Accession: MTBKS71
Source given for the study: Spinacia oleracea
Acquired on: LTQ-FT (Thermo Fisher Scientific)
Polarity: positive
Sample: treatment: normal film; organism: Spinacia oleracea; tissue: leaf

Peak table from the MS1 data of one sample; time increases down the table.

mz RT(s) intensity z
552.870 1671 1.6e4 -
394.909 1671 1.4e4 -
425.286 1671 1.2e4 -
460.726 1671 1.2e4 -
368.583 1671 9.2e3 -
1252.600 1675 2.8e4 1
679.370 1675 2.0e4 -
957.470 1675 1.1e4 -
503.338 1675 1.0e4 -
1089.513 1675 9.1e3 -
266.233 1675 7.8e3 -
616.291 1679 1.5e4 -
614.284 1680 2.1e4 -
551.854 1680 1.1e4 -
998.256 1682 2.3e4 3
615.405 1682 8.5e3 -
350.117 1684 2.8e4 -
811.887 1684 8.1e3 -
600.296 1685 2.4e4 1
789.775 1685 1.6e4 -
1120.558 1687 2.3e4 1
825.429 1687 1.9e4 1
861.510 1687 1.7e4 1
971.486 1687 1.0e4 1
691.044 1689 1.6e4 -
552.840 1689 1.3e4 -
304.640 1689 7.7e3 -
541.282 1691 2.3e4 -
552.847 1691 1.6e4 -
309.998 1691 1.1e4 -
382.030 1692 8.4e3 -
1307.594 1696 2.3e4 1
541.615 1696 7.6e3 -
236.184 1698 2.5e4 1
552.855 1701 1.9e4 -
812.423 1701 9.1e3 -
541.282 1703 2.3e4 -
552.838 1703 1.4e4 -
460.700 1703 1.1e4 -
394.888 1703 9.4e3 -
425.263 1703 9.2e3 -
350.117 1705 2.6e4 1
691.042 1705 1.9e4 -
614.262 1705 1.7e4 -
789.759 1705 1.4e4 -
502.582 1705 1.1e4 -
810.453 1705 9.7e3 2
502.594 1707 1.3e4 -
810.624 1707 1.2e4 3
425.273 1707 1.2e4 -
381.036 1707 1.0e4 -
1009.191 1708 2.2e4 -
691.058 1708 2.1e4 -
789.780 1708 1.6e4 -
394.897 1708 1.3e4 -
460.712 1708 1.2e4 -
1113.373 1708 1.1e4 -
309.998 1708 1.0e4 -
368.571 1708 9.1e3 -
252.549 1708 8.8e3 -
460.707 1710 8.8e3 -
350.117 1711 2.4e4 1
267.554 1711 1.8e4 -
374.160 1711 1.8e4 -
178.372 1711 1.2e4 3
810.660 1713 1.1e4 -
612.209 1713 9.0e3 -
691.089 1714 2.0e4 -
789.812 1714 1.7e4 -
552.869 1714 1.6e4 -
267.558 1714 1.6e4 2
1105.719 1714 1.2e4 -
359.076 1714 1.1e4 -
534.603 1714 9.5e3 -
818.414 1714 9.1e3 -
614.295 1716 2.1e4 -
789.800 1716 1.8e4 -
921.427 1716 1.3e4 -
425.285 1716 1.3e4 -
1382.126 1716 1.2e4 -
394.908 1716 1.2e4 -
502.607 1716 1.1e4 -
460.725 1716 1.0e4 -
394.914 1718 1.2e4 -
1077.467 1718 1.1e4 2
502.614 1718 1.1e4 -
614.278 1721 1.7e4 -
502.590 1721 1.0e4 -
350.117 1723 2.6e4 -
824.380 1723 1.3e4 -
304.640 1723 8.8e3 -
541.615 1724 8.2e3 -
691.072 1726 2.0e4 -
425.278 1726 1.1e4 -
502.602 1726 1.1e4 -
236.184 1728 2.6e4 -
552.851 1728 1.5e4 -
309.998 1728 1.3e4 -
394.898 1728 1.3e4 -
236.183 1728 1.2e4 -
